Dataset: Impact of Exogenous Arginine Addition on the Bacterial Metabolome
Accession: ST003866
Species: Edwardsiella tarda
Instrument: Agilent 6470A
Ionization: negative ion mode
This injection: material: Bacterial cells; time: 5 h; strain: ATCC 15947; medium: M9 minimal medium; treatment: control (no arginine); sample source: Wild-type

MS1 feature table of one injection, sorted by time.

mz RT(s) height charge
701.6548 294 1.2e6 2
1432.4327 294 1.1e6 2
848.2470 294 8.8e5 2
168.7998 294 6.9e5 -
1292.3960 294 6.4e5 2
637.2472 294 6.3e5 -
1443.4223 294 5.5e5 2
709.1930 295 4.3e6 2
1160.8268 295 3.9e6 2
394.1247 295 3.6e6 1
1241.8523 295 2.8e6 2
1211.3598 295 1.6e6 2
1373.3881 295 1.6e6 1
704.1789 295 1.3e6 2
490.1934 295 1.2e6 1
1351.9114 295 8.3e5 -
707.2643 295 7.8e5 -
1404.9089 295 6.6e5 -
628.1657 295 6.4e5 2
1362.8988 295 5.8e5 -
1130.3407 296 3.3e6 2
686.1897 296 1.7e6 2
1027.3010 296 1.6e6 1
274.0928 296 8.5e5 -
185.0056 296 5.9e5 -
699.1417 296 5.8e5 -
1079.8002 296 4.0e6 2
662.2428 296 3.2e6 1
641.2187 296 1.6e6 1
1162.3300 296 1.1e6 -
705.6838 296 9.9e5 2
445.5730 296 6.5e5 -
1090.7907 296 5.9e5 2
998.7738 297 3.4e6 1
898.2521 297 1.4e6 2
865.2483 297 1.2e6 1
433.5677 297 9.9e5 2
545.1498 297 4.4e6 1
917.7469 297 2.8e6 -
817.2251 297 2.5e6 2
477.1718 297 2.1e6 1
999.2722 297 1.9e6 -
567.1314 297 7.3e5 -
1009.7635 297 6.2e5 -
132.5493 298 1.5e6 -
736.1985 298 1.3e6 2
132.6050 298 9.0e5 -
1451.4219 298 7.6e5 1
679.2581 299 5.4e6 1
1203.4253 299 4.9e6 2
522.5979 299 2.0e6 2
652.2106 299 1.3e6 1
132.4936 299 1.3e6 -
669.2141 299 1.1e6 1
771.4124 299 6.8e5 1
713.2041 299 6.4e5 -
716.2295 299 5.6e5 -
752.2262 299 5.0e6 1
567.1521 299 3.8e6 2
294.0838 299 1.0e6 -
774.2088 299 9.3e5 -
601.2005 300 5.1e6 1
1475.5280 300 7.8e5 2
859.2861 300 6.7e5 -
686.1414 300 1.4e6 1
1240.3925 301 3.2e6 -
1263.4018 301 1.9e6 2
1227.2046 301 1.1e6 -
816.6163 301 8.7e5 -
303.3593 302 4.4e6 -
303.6098 302 2.9e6 -
1226.1841 302 1.7e6 1
303.4958 302 1.6e6 -
303.7348 302 1.5e6 -
1200.8964 302 1.4e6 2
303.8597 302 6.8e5 -
303.4846 302 4.6e6 -
1213.6892 302 3.6e6 2
134.8865 302 2.7e6 -
1214.5802 302 2.3e6 -
303.3706 302 1.5e6 -
1205.9369 302 1.2e6 2
1214.7742 302 1.2e6 2
758.2382 302 9.5e5 1
303.6212 302 8.9e5 -
1219.4322 302 8.4e5 1
563.1022 302 6.5e5 -
303.7462 302 6.0e5 -
1232.4099 303 3.0e6 2
1239.8887 303 1.8e6 1
136.1041 303 1.5e6 -
1215.0756 303 1.5e6 -
136.0484 303 1.3e6 -
816.2840 303 1.3e6 -
1241.3946 303 1.1e6 1
136.1598 303 9.6e5 -
1219.1839 303 8.3e5 2
135.1057 303 8.0e5 -
590.7702 303 9.5e5 2
1213.2270 303 8.1e5 3
1235.4198 304 5.1e6 2
997.0272 304 1.4e6 3
530.6082 304 9.4e5 -
815.9522 304 9.4e5 1
1269.4096 304 7.8e5 2
1496.0469 305 3.4e6 2
1234.4428 305 1.4e6 2
920.8751 305 9.6e5 -
127.0137 305 4.5e6 -
920.3751 305 4.3e6 1
179.0339 305 1.3e6 -
430.0860 305 1.2e6 2
698.7738 305 1.0e6 2
540.5971 305 6.1e5 2
354.1050 306 4.6e6 1
717.2947 306 1.3e6 1
535.0836 306 6.4e5 2
616.1743 307 3.2e6 1
551.1627 307 2.4e6 1
1018.3580 307 1.3e6 3
392.1458 307 8.4e5 -
168.6181 307 6.7e5 -
382.5496 307 6.7e5 2
479.1777 307 1.9e6 1
824.4286 308 9.0e5 1
131.0337 308 1.6e6 -
153.0183 308 8.4e5 -
164.9263 309 7.6e5 -
144.9906 310 2.0e6 -
204.1234 310 6.1e5 -
178.9769 310 5.8e5 -
505.1089 310 1.7e6 1
464.2776 311 2.7e6 1
750.1356 311 1.2e6 1
470.1729 311 9.6e5 1
452.1622 311 7.5e5 -
1213.7798 311 5.7e5 -
784.1516 311 3.5e6 1
677.2533 311 1.6e6 1
843.4357 311 6.1e5 1
281.0253 312 1.5e6 -
716.3235 312 7.2e5 1
635.2804 313 2.7e6 2
474.1727 313 2.0e6 1
803.3965 313 7.5e5 1
588.2638 313 6.9e5 1
389.0516 313 6.6e5 -
161.0447 313 3.4e6 1
112.9866 313 1.7e6 -
229.0326 313 1.5e6 -
293.1507 313 1.1e6 -
187.0604 313 7.5e5 -
152.0343 313 6.0e5 -
624.3425 313 5.9e5 2
518.2621 314 1.5e6 1
875.3920 314 8.0e5 1
411.1269 315 9.6e5 -
636.8089 315 6.2e5 2
151.0391 316 1.8e6 -
376.1874 316 5.8e5 -
415.5347 316 3.6e6 2
832.0786 316 1.3e6 1
225.8968 316 9.0e5 -
850.0891 316 7.1e5 -
514.2872 316 6.5e5 -
780.4386 316 5.5e5 1
804.3555 317 1.9e6 1
861.0319 317 1.3e6 1
368.1211 317 8.5e5 -
659.3012 317 7.8e5 1
378.1669 317 5.9e5 -
176.0379 318 1.8e6 -
249.0378 318 1.8e6 -
167.0315 318 1.4e6 -
598.1612 318 8.5e5 2
135.0440 318 6.9e5 -
642.3587 318 6.3e5 -
203.0820 318 2.3e6 -
271.0700 318 1.2e6 -
678.8110 318 7.5e5 2
541.2289 318 7.0e5 2
1083.4667 318 5.5e5 1
757.3867 319 1.2e6 1
572.5696 319 9.5e5 2
487.2401 319 6.4e5 -
487.1154 319 2.6e6 1
687.3690 319 2.5e6 1
617.3310 319 2.4e6 1
403.1617 319 1.6e6 1
306.0746 319 6.0e5 -
570.3256 320 5.1e6 1
357.0889 320 4.6e6 1
455.0973 320 3.0e6 1
747.3332 320 2.2e6 1
379.0705 320 1.7e6 -
143.0338 320 1.4e6 -
457.0577 320 1.3e6 -
544.0222 320 1.2e6 -
453.0817 320 1.1e6 -
747.4056 320 1.1e6 1
